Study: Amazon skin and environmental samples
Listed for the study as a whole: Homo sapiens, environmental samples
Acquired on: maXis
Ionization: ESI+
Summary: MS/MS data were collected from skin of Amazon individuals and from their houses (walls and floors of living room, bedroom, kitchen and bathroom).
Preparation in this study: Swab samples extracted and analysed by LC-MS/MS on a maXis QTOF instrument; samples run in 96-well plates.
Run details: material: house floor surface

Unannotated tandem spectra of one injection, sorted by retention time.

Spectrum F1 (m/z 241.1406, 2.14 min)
pk 121.102 282
pk 149.094 287
pk 157.068 331
pk 177.136 345
pk 181.095 314
pk 195.096 421
pk 195.154 278
pk 205.123 305
pk 231.050 291
pk 241.143 999

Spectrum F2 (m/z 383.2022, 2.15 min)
pk 181.079 164
pk 183.098 508
pk 199.136 156
pk 205.088 154
pk 223.094 999
pk 225.107 398
pk 226.115 192
pk 239.090 138
pk 245.104 138
pk 250.122 138

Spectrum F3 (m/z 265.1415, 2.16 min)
pk 94.065 172
pk 139.080 199
pk 181.085 168
pk 183.105 166
pk 185.069 159
pk 185.117 203
pk 223.091 210
pk 230.108 148
pk 247.226 168
pk 265.140 999

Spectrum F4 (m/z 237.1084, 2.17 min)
pk 129.050 710
pk 130.030 598
pk 133.085 570
pk 177.134 607
pk 179.070 663
pk 208.137 691
pk 209.157 607
pk 210.949 681
pk 226.052 812
pk 237.109 999

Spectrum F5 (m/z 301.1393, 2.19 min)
pk 98.976 147
pk 116.067 207
pk 137.059 999
pk 158.993 145
pk 208.083 143
pk 225.150 155
pk 249.147 145
pk 268.070 149
pk 272.098 151
pk 301.138 624

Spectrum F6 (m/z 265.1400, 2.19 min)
pk 107.049 202
pk 111.117 192
pk 114.094 202
pk 116.961 205
pk 180.067 205
pk 200.010 177
pk 207.060 177
pk 207.101 208
pk 242.005 266
pk 265.139 999

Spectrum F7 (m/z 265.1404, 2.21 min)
pk 87.048 460
pk 183.095 675
pk 189.128 441
pk 207.063 428
pk 223.091 539
pk 224.075 415
pk 227.090 454
pk 231.107 441
pk 249.145 999
pk 265.141 999

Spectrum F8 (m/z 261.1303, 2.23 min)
pk 111.077 68
pk 130.125 71
pk 146.044 68
pk 151.052 76
pk 189.019 69
pk 207.138 70
pk 210.158 77
pk 241.096 72
pk 242.177 172
pk 261.129 999

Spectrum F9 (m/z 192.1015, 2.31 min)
pk 117.058 162
pk 118.047 164
pk 119.048 221
pk 147.007 184
pk 149.026 157
pk 149.961 166
pk 167.972 280
pk 168.978 312
pk 173.078 196
pk 192.100 999

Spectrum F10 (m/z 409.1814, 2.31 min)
pk 205.084 355
pk 209.080 434
pk 211.134 251
pk 213.094 267
pk 223.091 286
pk 225.107 415
pk 237.111 289
pk 249.110 314
pk 369.115 292
pk 409.181 999

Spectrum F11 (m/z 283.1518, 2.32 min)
pk 101.059 124
pk 121.063 115
pk 125.096 122
pk 149.092 205
pk 149.133 115
pk 225.116 169
pk 246.161 122
pk 265.147 181
pk 281.188 127
pk 283.151 999

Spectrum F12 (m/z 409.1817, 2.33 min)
pk 202.110 136
pk 208.031 130
pk 209.074 248
pk 211.091 166
pk 223.089 282
pk 251.121 148
pk 313.106 132
pk 325.178 148
pk 363.085 180
pk 409.184 999

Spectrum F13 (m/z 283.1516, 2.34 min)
pk 127.041 92
pk 139.075 112
pk 143.040 102
pk 177.114 115
pk 195.058 95
pk 201.000 100
pk 245.027 100
pk 265.149 126
pk 267.158 118
pk 283.151 999

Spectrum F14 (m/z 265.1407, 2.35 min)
pk 115.075 281
pk 133.103 207
pk 165.056 239
pk 219.095 230
pk 246.164 252
pk 247.132 265
pk 249.104 211
pk 249.147 354
pk 263.044 223
pk 265.141 999

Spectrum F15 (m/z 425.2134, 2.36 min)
pk 209.073 344
pk 223.092 999
pk 224.099 369
pk 225.108 913
pk 227.123 530
pk 241.047 244
pk 253.112 244
pk 254.097 244
pk 265.145 279
pk 267.115 297

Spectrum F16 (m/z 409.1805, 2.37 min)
pk 185.017 226
pk 195.094 299
pk 209.078 302
pk 211.096 250
pk 222.097 224
pk 223.093 508
pk 225.106 526
pk 251.130 505
pk 407.100 241
pk 409.182 999

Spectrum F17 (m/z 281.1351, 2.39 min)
pk 149.025 540
pk 150.025 674
pk 167.108 436
pk 190.119 412
pk 221.088 447
pk 223.089 674
pk 245.012 743
pk 247.091 436
pk 265.140 859
pk 281.139 999

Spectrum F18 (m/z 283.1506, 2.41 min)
pk 85.027 112
pk 139.040 69
pk 167.085 83
pk 180.075 125
pk 223.097 124
pk 225.107 109
pk 244.013 81
pk 265.103 82
pk 265.143 122
pk 283.149 999

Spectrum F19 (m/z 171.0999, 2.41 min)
pk 95.051 244
pk 95.084 314
pk 108.086 200
pk 111.041 299
pk 121.043 218
pk 138.036 206
pk 150.016 226
pk 153.093 293
pk 155.102 206
pk 171.098 999

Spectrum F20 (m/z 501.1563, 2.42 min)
pk 223.090 326
pk 225.108 155
pk 267.153 186
pk 283.150 189
pk 297.130 184
pk 299.142 153
pk 299.168 173
pk 307.109 178
pk 371.152 142
pk 501.158 999

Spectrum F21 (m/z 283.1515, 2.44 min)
pk 89.066 170
pk 99.043 159
pk 143.111 179
pk 178.047 172
pk 183.083 185
pk 223.089 168
pk 255.036 168
pk 265.141 262
pk 281.136 181
pk 283.151 999

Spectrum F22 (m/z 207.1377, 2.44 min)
pk 85.061 332
pk 123.081 442
pk 124.084 479
pk 142.100 303
pk 162.033 282
pk 186.068 291
pk 188.097 332
pk 197.096 319
pk 199.102 340
pk 207.139 999

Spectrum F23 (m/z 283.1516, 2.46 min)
pk 89.057 129
pk 145.099 83
pk 223.103 82
pk 247.131 119
pk 249.144 130
pk 257.075 79
pk 265.139 89
pk 265.253 92
pk 281.134 102
pk 283.150 999

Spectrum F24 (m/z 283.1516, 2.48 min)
pk 89.059 84
pk 95.060 57
pk 124.042 60
pk 129.043 72
pk 135.026 61
pk 165.091 60
pk 265.141 63
pk 266.142 76
pk 281.140 82
pk 283.153 999

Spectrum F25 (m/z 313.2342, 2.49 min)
pk 146.083 213
pk 151.006 200
pk 153.093 200
pk 181.071 194
pk 189.046 197
pk 207.043 194
pk 210.975 203
pk 292.086 194
pk 293.246 197
pk 313.236 999

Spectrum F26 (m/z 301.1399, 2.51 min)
pk 137.058 999
pk 153.087 159
pk 240.242 197
pk 257.085 177
pk 268.082 203
pk 273.109 186
pk 277.116 155
pk 283.181 245
pk 299.144 164
pk 301.140 469

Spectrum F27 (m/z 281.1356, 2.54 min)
pk 125.061 210
pk 149.024 330
pk 150.025 377
pk 161.101 251
pk 167.101 222
pk 177.110 165
pk 213.077 163
pk 223.094 220
pk 263.130 222
pk 281.134 999

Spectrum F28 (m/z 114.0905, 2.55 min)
pk 81.016 86
pk 95.022 84
pk 106.013 102
pk 114.090 999

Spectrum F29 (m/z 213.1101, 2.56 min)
pk 133.097 359
pk 135.046 294
pk 148.072 281
pk 153.089 404
pk 177.009 322
pk 195.065 387
pk 195.099 481
pk 196.070 269
pk 197.118 530
pk 213.112 999

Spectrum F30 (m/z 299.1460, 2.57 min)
pk 109.106 293
pk 121.111 329
pk 230.123 302
pk 232.058 360
pk 246.111 377
pk 257.251 400
pk 262.110 502
pk 263.131 306
pk 268.071 289
pk 299.143 999

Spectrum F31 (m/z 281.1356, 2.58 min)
pk 111.115 271
pk 149.024 388
pk 175.097 177
pk 188.015 182
pk 201.133 189
pk 202.073 180
pk 213.036 172
pk 263.101 379
pk 277.077 201
pk 281.133 999

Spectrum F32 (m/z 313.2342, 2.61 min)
pk 131.070 134
pk 155.076 134
pk 169.052 132
pk 171.095 164
pk 173.098 128
pk 258.150 138
pk 259.177 132
pk 267.165 134
pk 311.132 170
pk 313.235 999

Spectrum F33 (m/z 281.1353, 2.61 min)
pk 148.064 139
pk 149.018 259
pk 150.026 251
pk 173.106 139
pk 177.014 154
pk 193.183 148
pk 211.122 164
pk 268.069 183
pk 270.075 143
pk 281.132 999

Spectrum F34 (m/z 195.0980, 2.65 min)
pk 98.101 259
pk 109.039 259
pk 131.047 355
pk 135.086 401
pk 137.087 279
pk 151.040 269
pk 155.072 284
pk 159.083 320
pk 179.036 375
pk 195.100 999

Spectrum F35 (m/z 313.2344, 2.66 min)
pk 97.029 212
pk 165.087 198
pk 175.076 294
pk 175.147 179
pk 181.085 176
pk 183.098 182
pk 213.081 259
pk 259.109 190
pk 311.255 187
pk 313.233 999

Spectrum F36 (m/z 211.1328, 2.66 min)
pk 93.071 385
pk 94.073 385
pk 97.066 407
pk 99.046 815
pk 133.102 441
pk 180.069 469
pk 193.123 804
pk 194.129 569
pk 200.063 430
pk 211.135 999

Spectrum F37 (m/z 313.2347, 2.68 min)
pk 121.065 164
pk 156.106 139
pk 179.110 136
pk 219.073 147
pk 227.004 166
pk 244.088 149
pk 273.102 145
pk 311.146 195
pk 311.181 164
pk 313.234 999

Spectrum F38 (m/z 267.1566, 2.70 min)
pk 85.099 100
pk 119.089 110
pk 145.104 112
pk 189.101 112
pk 199.018 131
pk 203.023 98
pk 209.117 119
pk 240.097 100
pk 249.147 235
pk 267.157 999

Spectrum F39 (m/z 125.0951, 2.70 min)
pk 81.074 152
pk 84.957 230
pk 89.048 162
pk 90.020 353
pk 97.993 173
pk 107.083 325
pk 125.095 999

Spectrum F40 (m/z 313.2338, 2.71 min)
pk 103.076 111
pk 106.087 100
pk 133.101 105
pk 163.054 127
pk 174.096 105
pk 184.081 107
pk 201.093 116
pk 225.028 119
pk 293.096 103
pk 313.235 999

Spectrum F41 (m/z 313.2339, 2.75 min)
pk 103.036 142
pk 151.052 169
pk 152.076 151
pk 158.995 175
pk 238.099 136
pk 279.128 171
pk 295.105 214
pk 297.153 252
pk 297.201 161
pk 313.236 999

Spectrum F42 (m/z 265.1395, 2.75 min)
pk 104.029 358
pk 137.099 404
pk 151.070 381
pk 207.098 352
pk 221.071 445
pk 231.130 410
pk 240.054 358
pk 246.116 381
pk 249.112 422
pk 265.140 999

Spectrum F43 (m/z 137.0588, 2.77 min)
pk 91.053 81
pk 93.065 85
pk 104.061 107
pk 108.043 83
pk 109.106 83
pk 120.093 123
pk 122.036 78
pk 137.060 999

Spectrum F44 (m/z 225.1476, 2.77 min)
pk 107.081 864
pk 109.064 817
pk 109.103 817
pk 123.117 898
pk 167.102 641
pk 194.074 560
pk 207.140 796
pk 208.098 607
pk 209.155 770
pk 225.146 999

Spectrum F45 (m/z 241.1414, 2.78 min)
pk 85.065 302
pk 109.104 291
pk 155.002 265
pk 165.089 365
pk 180.099 284
pk 207.135 372
pk 221.102 295
pk 223.129 545
pk 230.102 317
pk 241.142 999

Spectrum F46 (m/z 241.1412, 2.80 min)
pk 99.040 191
pk 111.079 230
pk 117.060 148
pk 133.113 150
pk 138.986 156
pk 143.105 205
pk 181.049 258
pk 207.136 189
pk 223.128 274
pk 241.142 999

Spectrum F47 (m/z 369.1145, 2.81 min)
pk 133.099 291
pk 197.138 136
pk 209.151 226
pk 210.158 185
pk 225.113 159
pk 285.118 140
pk 334.206 132
pk 367.173 319
pk 367.215 179
pk 369.115 999

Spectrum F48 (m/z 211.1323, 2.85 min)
pk 95.049 818
pk 99.044 537
pk 109.062 532
pk 149.028 462
pk 151.111 988
pk 153.090 666
pk 188.069 526
pk 193.121 619
pk 195.100 503
pk 211.130 999

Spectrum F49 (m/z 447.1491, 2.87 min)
pk 127.039 593
pk 145.050 999
pk 187.055 540
pk 205.069 528
pk 207.063 545
pk 231.065 925
pk 265.093 575
pk 265.141 601
pk 266.147 636
pk 267.084 575

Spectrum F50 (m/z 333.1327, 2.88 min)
pk 137.059 838
pk 138.063 167
pk 167.071 999
pk 168.076 205
pk 197.060 220
pk 208.080 185
pk 211.108 167
pk 271.097 304
pk 303.121 242
pk 331.157 213

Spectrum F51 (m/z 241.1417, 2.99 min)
pk 109.065 143
pk 135.079 188
pk 141.091 213
pk 153.092 154
pk 179.108 198
pk 205.128 207
pk 207.137 243
pk 223.133 157
pk 225.147 248
pk 241.142 999

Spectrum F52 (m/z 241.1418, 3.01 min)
pk 85.063 230
pk 99.042 326
pk 101.058 218
pk 107.086 157
pk 109.063 173
pk 155.069 179
pk 196.134 159
pk 207.134 266
pk 223.134 227
pk 241.141 999

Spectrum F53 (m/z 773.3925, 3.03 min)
pk 124.082 113
pk 161.133 136
pk 181.049 126
pk 207.138 999
pk 208.142 107
pk 225.147 462
pk 265.146 111
pk 371.200 95
pk 387.197 440
pk 467.187 117

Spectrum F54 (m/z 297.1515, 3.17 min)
pk 107.082 214
pk 123.082 289
pk 133.064 251
pk 147.079 307
pk 211.077 285
pk 225.090 225
pk 261.149 255
pk 279.136 999
pk 280.146 467
pk 295.147 343

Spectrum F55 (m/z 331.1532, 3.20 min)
pk 139.075 452
pk 153.124 440
pk 209.117 440
pk 211.076 728
pk 212.082 500
pk 249.090 799
pk 253.084 775
pk 277.123 999
pk 295.130 995
pk 313.141 515

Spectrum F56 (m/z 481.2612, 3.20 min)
pk 85.030 256
pk 137.059 278
pk 145.048 319
pk 181.049 777
pk 205.087 331
pk 207.100 641
pk 239.086 300
pk 267.156 879
pk 297.116 284
pk 481.258 999

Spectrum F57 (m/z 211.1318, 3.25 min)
pk 93.069 181
pk 99.040 186
pk 119.085 205
pk 122.108 203
pk 133.098 173
pk 135.081 322
pk 153.093 217
pk 178.056 196
pk 193.121 305
pk 211.130 999

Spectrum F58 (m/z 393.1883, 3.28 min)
pk 167.071 135
pk 189.063 96
pk 260.149 353
pk 273.148 126
pk 275.163 102
pk 315.196 94
pk 377.331 136
pk 391.194 126
pk 391.226 105
pk 393.187 999

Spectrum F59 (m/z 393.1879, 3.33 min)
pk 149.023 120
pk 167.071 317
pk 175.076 122
pk 177.088 152
pk 189.060 139
pk 219.099 158
pk 260.149 624
pk 261.153 192
pk 391.198 118
pk 393.188 999

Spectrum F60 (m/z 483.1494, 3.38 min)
pk 137.059 128
pk 153.129 68
pk 181.049 999
pk 182.048 95
pk 199.057 125
pk 231.066 88
pk 239.126 67
pk 267.158 238
pk 325.089 135
pk 343.101 141

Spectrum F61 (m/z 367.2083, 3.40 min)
pk 131.068 141
pk 156.136 128
pk 175.106 111
pk 183.098 135
pk 183.148 288
pk 237.113 157
pk 319.218 118
pk 347.187 113
pk 365.191 205
pk 367.210 999

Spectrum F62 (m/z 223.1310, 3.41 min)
pk 99.046 303
pk 123.078 196
pk 149.096 212
pk 161.092 189
pk 164.089 209
pk 165.089 291
pk 207.136 296
pk 211.132 203
pk 213.111 310
pk 223.131 999

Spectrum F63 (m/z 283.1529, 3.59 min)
pk 99.043 198
pk 111.081 128
pk 125.058 216
pk 127.073 155
pk 133.064 143
pk 149.095 154
pk 165.090 210
pk 183.100 225
pk 265.142 235
pk 283.152 999

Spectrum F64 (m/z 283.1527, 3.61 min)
pk 99.044 115
pk 105.067 109
pk 137.096 137
pk 183.102 245
pk 247.133 115
pk 265.142 194
pk 265.182 168
pk 267.154 126
pk 267.200 136
pk 283.151 999

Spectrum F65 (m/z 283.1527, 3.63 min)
pk 118.076 76
pk 127.077 97
pk 137.093 81
pk 183.101 168
pk 211.102 90
pk 211.123 94
pk 247.168 117
pk 249.181 97
pk 267.194 82
pk 283.152 999

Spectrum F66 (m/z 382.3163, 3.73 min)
pk 143.106 56
pk 156.138 231
pk 160.120 49
pk 183.148 999
pk 184.152 83
pk 199.130 177
pk 203.138 71
pk 221.154 250
pk 365.193 58
pk 367.222 56

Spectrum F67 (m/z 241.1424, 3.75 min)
pk 83.049 400
pk 129.059 278
pk 141.128 278
pk 168.135 346
pk 181.124 243
pk 183.147 394
pk 223.133 361
pk 223.172 305
pk 225.144 305
pk 241.141 999

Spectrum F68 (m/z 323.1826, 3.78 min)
pk 81.070 142
pk 111.081 197
pk 121.098 179
pk 125.095 226
pk 127.110 155
pk 139.073 216
pk 143.105 176
pk 245.039 166
pk 321.168 336
pk 323.181 999

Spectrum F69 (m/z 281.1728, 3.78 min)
pk 107.050 999
pk 141.055 603
pk 147.080 534
pk 187.110 509
pk 203.143 475
pk 205.118 485
pk 211.130 559
pk 223.132 554
pk 247.135 514
pk 265.142 756

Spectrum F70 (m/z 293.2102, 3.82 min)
pk 99.043 999
pk 109.061 436
pk 135.080 600
pk 137.095 597
pk 153.092 730
pk 177.126 484
pk 211.133 999
pk 275.195 900
pk 277.175 726
pk 293.214 631

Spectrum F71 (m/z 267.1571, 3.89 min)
pk 93.071 169
pk 97.064 159
pk 133.101 197
pk 137.097 170
pk 151.072 165
pk 167.104 181
pk 209.153 173
pk 231.135 162
pk 249.112 191
pk 267.157 999

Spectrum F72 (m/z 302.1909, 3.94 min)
pk 148.095 388
pk 155.105 530
pk 176.119 374
pk 188.120 330
pk 194.155 453
pk 222.148 616
pk 258.195 551
pk 259.200 309
pk 284.185 999
pk 302.190 848

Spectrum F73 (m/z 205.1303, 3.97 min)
pk 133.101 105
pk 135.118 117
pk 149.041 104
pk 149.094 144
pk 169.121 117
pk 173.058 139
pk 178.119 142
pk 187.130 110
pk 196.129 99
pk 205.129 999

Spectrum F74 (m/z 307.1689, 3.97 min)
pk 95.047 285
pk 107.048 293
pk 131.050 999
pk 137.094 322
pk 157.098 322
pk 173.095 353
pk 215.142 290
pk 291.193 414
pk 291.249 375
pk 305.138 477

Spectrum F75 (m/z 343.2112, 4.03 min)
pk 107.087 730
pk 135.080 655
pk 141.092 687
pk 143.110 983
pk 155.107 639
pk 167.073 703
pk 171.100 634
pk 291.156 650
pk 305.171 666
pk 307.191 999

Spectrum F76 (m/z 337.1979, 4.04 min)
pk 109.062 63
pk 137.092 57
pk 189.131 44
pk 205.122 51
pk 224.125 47
pk 317.209 78
pk 319.195 44
pk 335.180 209
pk 335.221 71
pk 337.199 999

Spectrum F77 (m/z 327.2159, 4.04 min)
pk 95.049 471
pk 99.078 543
pk 123.079 750
pk 125.094 509
pk 127.110 471
pk 143.104 999
pk 153.089 796
pk 291.194 577
pk 311.223 460
pk 327.211 607

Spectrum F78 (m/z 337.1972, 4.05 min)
pk 107.047 64
pk 109.063 59
pk 127.072 53
pk 149.094 101
pk 165.087 62
pk 193.122 53
pk 278.099 64
pk 319.210 56
pk 335.183 185
pk 337.198 999

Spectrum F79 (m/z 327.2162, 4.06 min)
pk 123.079 705
pk 125.095 638
pk 143.106 552
pk 151.110 542
pk 209.157 606
pk 281.138 560
pk 291.195 999
pk 293.209 633
pk 309.204 823
pk 327.213 606

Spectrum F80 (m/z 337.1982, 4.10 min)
pk 87.042 51
pk 123.079 69
pk 145.104 63
pk 153.120 63
pk 171.113 59
pk 217.159 58
pk 245.142 72
pk 278.179 65
pk 335.183 276
pk 337.198 999

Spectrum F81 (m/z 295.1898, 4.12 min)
pk 121.061 305
pk 127.073 331
pk 195.081 308
pk 209.115 747
pk 210.120 351
pk 211.070 313
pk 237.089 442
pk 279.196 580
pk 285.173 337
pk 295.188 999

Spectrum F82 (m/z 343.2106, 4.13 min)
pk 99.044 624
pk 111.081 442
pk 139.076 417
pk 153.097 438
pk 169.085 529
pk 309.205 687
pk 311.222 529
pk 325.211 410
pk 327.212 648
pk 343.206 999

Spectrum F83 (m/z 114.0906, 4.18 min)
pk 95.084 127
pk 96.082 55
pk 114.090 999

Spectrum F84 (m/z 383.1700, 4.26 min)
pk 99.044 85
pk 127.110 94
pk 165.089 75
pk 167.068 999
pk 168.072 85
pk 223.131 262
pk 267.159 80
pk 381.189 141
pk 381.224 117
pk 383.170 300

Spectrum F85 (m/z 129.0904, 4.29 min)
pk 93.071 90
pk 97.100 70
pk 100.084 77
pk 111.082 85
pk 129.089 999

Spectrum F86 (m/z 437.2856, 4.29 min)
pk 127.075 92
pk 166.090 109
pk 181.081 117
pk 209.125 124
pk 251.159 374
pk 367.188 96
pk 417.232 104
pk 435.232 791
pk 435.268 463
pk 437.284 999

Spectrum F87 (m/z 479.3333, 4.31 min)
pk 81.068 55
pk 249.145 85
pk 251.162 999
pk 252.166 213
pk 254.095 55
pk 459.277 50
pk 459.316 49
pk 461.288 53
pk 477.243 64
pk 477.278 80

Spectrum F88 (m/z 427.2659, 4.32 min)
pk 97.062 502
pk 167.102 942
pk 183.101 784
pk 207.139 456
pk 227.144 466
pk 235.105 558
pk 283.255 487
pk 395.243 999
pk 409.258 563
pk 425.248 907

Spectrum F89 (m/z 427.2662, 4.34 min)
pk 121.100 585
pk 123.081 626
pk 135.113 496
pk 137.096 491
pk 153.089 422
pk 209.114 585
pk 209.151 788
pk 324.137 414
pk 425.245 771
pk 427.261 999

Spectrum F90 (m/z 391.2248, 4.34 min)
pk 95.049 612
pk 125.092 668
pk 183.095 595
pk 213.113 573
pk 245.136 634
pk 373.192 859
pk 373.224 752
pk 377.326 556
pk 389.194 999
pk 389.253 724

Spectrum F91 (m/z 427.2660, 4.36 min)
pk 117.091 481
pk 125.094 715
pk 141.089 477
pk 192.109 435
pk 199.091 583
pk 265.139 477
pk 324.133 764
pk 375.216 450
pk 407.239 507
pk 425.250 999

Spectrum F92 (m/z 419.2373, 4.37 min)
pk 167.069 151
pk 213.116 122
pk 227.127 156
pk 265.115 110
pk 335.181 112
pk 387.238 163
pk 401.222 140
pk 417.181 128
pk 417.219 260
pk 419.238 999

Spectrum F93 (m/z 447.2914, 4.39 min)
pk 125.094 68
pk 165.056 43
pk 216.144 43
pk 247.092 52
pk 307.161 65
pk 411.242 61
pk 411.272 50
pk 429.256 43
pk 431.251 64
pk 447.292 999

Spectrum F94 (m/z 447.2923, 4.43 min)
pk 123.081 43
pk 125.095 42
pk 143.107 58
pk 181.087 42
pk 181.133 44
pk 207.106 59
pk 245.139 44
pk 391.199 42
pk 411.271 63
pk 447.292 999

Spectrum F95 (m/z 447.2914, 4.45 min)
pk 165.087 73
pk 171.098 72
pk 189.112 71
pk 227.126 105
pk 251.166 65
pk 411.277 68
pk 413.250 76
pk 429.238 120
pk 431.239 78
pk 447.292 999

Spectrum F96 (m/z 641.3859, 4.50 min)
pk 167.071 209
pk 185.129 202
pk 215.137 234
pk 268.165 244
pk 298.212 269
pk 299.163 207
pk 417.152 388
pk 623.370 529
pk 624.377 288
pk 641.384 999

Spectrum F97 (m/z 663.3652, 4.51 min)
pk 195.135 88
pk 213.149 149
pk 295.227 169
pk 335.222 77
pk 349.199 76
pk 506.328 74
pk 619.344 77
pk 645.348 81
pk 661.358 94
pk 663.368 999

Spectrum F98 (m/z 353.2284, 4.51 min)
pk 83.087 76
pk 153.087 63
pk 167.109 78
pk 183.103 65
pk 195.119 71
pk 235.136 102
pk 333.271 72
pk 335.277 63
pk 351.211 386
pk 353.229 999

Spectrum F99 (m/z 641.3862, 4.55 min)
pk 161.060 205
pk 177.110 223
pk 183.104 300
pk 191.074 234
pk 326.168 207
pk 349.200 217
pk 623.373 281
pk 638.350 226
pk 639.290 267
pk 641.386 999

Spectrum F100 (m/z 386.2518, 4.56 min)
pk 95.086 354
pk 97.104 391
pk 125.095 406
pk 127.110 406
pk 153.092 351
pk 202.104 336
pk 282.239 275
pk 326.204 299
pk 368.240 391
pk 386.252 999

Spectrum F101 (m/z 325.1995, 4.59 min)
pk 99.043 999
pk 125.097 666
pk 165.095 568
pk 167.076 595
pk 191.107 508
pk 207.135 726
pk 289.234 633
pk 307.190 600
pk 308.194 742
pk 325.198 830

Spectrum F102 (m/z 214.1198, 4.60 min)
pk 91.055 240
pk 123.077 213
pk 143.109 181
pk 151.143 280
pk 176.148 225
pk 184.094 228
pk 197.135 278
pk 200.105 216
pk 210.105 196
pk 214.122 999

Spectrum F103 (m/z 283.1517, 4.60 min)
pk 97.064 217
pk 99.043 403
pk 137.134 235
pk 150.096 205
pk 165.127 214
pk 189.192 220
pk 211.131 244
pk 247.168 367
pk 265.144 304
pk 283.149 999

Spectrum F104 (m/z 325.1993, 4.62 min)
pk 99.044 999
pk 149.099 940
pk 181.122 723
pk 265.090 787
pk 289.180 776
pk 291.198 970
pk 307.188 776
pk 308.197 958
pk 318.197 694
pk 323.178 758

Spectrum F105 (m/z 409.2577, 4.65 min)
pk 147.118 301
pk 155.107 268
pk 263.124 291
pk 264.153 294
pk 279.168 252
pk 357.207 249
pk 393.229 566
pk 407.205 299
pk 407.240 569
pk 409.252 999

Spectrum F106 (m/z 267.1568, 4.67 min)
pk 109.027 76
pk 125.101 71
pk 185.132 75
pk 203.146 85
pk 209.119 76
pk 223.163 71
pk 249.144 124
pk 251.163 89
pk 251.201 74
pk 267.154 999

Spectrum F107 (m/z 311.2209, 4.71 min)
pk 167.104 351
pk 209.154 402
pk 211.169 457
pk 273.185 417
pk 275.162 359
pk 275.200 483
pk 293.210 593
pk 295.230 373
pk 309.205 384
pk 311.218 999

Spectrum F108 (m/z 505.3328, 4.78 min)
pk 161.094 42
pk 167.106 52
pk 227.164 42
pk 249.147 48
pk 467.260 55
pk 469.276 59
pk 487.254 42
pk 489.347 46
pk 503.301 156
pk 505.332 999

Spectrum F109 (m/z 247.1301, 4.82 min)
pk 147.116 113
pk 154.098 94
pk 165.097 112
pk 172.101 94
pk 202.095 97
pk 205.130 216
pk 228.171 125
pk 229.131 126
pk 237.116 106
pk 247.130 999

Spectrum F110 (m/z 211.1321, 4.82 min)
pk 95.052 239
pk 121.063 245
pk 133.100 265
pk 135.077 262
pk 150.062 228
pk 153.089 256
pk 175.146 290
pk 193.121 442
pk 195.134 298
pk 211.131 999

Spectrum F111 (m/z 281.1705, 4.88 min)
pk 101.059 489
pk 109.100 642
pk 124.083 517
pk 147.115 992
pk 162.124 678
pk 165.087 573
pk 197.059 566
pk 211.080 999
pk 225.090 957
pk 235.151 510

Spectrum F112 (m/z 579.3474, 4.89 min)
pk 235.099 114
pk 295.189 127
pk 363.219 134
pk 367.213 123
pk 461.254 113
pk 463.281 166
pk 477.286 118
pk 505.266 116
pk 577.332 693
pk 579.351 999

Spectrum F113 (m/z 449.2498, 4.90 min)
pk 183.097 172
pk 227.126 255
pk 241.142 184
pk 259.150 219
pk 289.147 143
pk 429.247 170
pk 430.252 163
pk 447.231 427
pk 447.268 445
pk 449.249 999

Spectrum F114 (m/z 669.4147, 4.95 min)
pk 185.158 223
pk 215.140 230
pk 227.176 280
pk 240.230 538
pk 326.167 290
pk 343.295 297
pk 344.176 221
pk 356.218 266
pk 651.407 369
pk 669.415 999

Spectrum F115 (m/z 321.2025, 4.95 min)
pk 91.056 271
pk 95.049 259
pk 127.110 297
pk 135.081 287
pk 155.106 358
pk 166.082 322
pk 211.091 259
pk 319.187 597
pk 319.286 284
pk 321.204 999

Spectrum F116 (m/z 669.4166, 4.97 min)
pk 203.103 242
pk 215.138 184
pk 231.094 195
pk 240.233 233
pk 343.295 304
pk 538.335 168
pk 651.402 374
pk 652.417 194
pk 667.365 282
pk 669.419 999

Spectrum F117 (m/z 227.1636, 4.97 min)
pk 99.080 560
pk 124.118 560
pk 127.111 755
pk 128.105 593
pk 133.101 885
pk 169.123 755
pk 175.147 634
pk 191.145 999
pk 209.151 796
pk 227.162 975

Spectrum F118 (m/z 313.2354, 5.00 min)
pk 135.116 199
pk 142.152 167
pk 149.060 183
pk 151.114 203
pk 167.105 181
pk 191.138 160
pk 275.203 153
pk 311.184 213
pk 311.213 174
pk 313.234 999
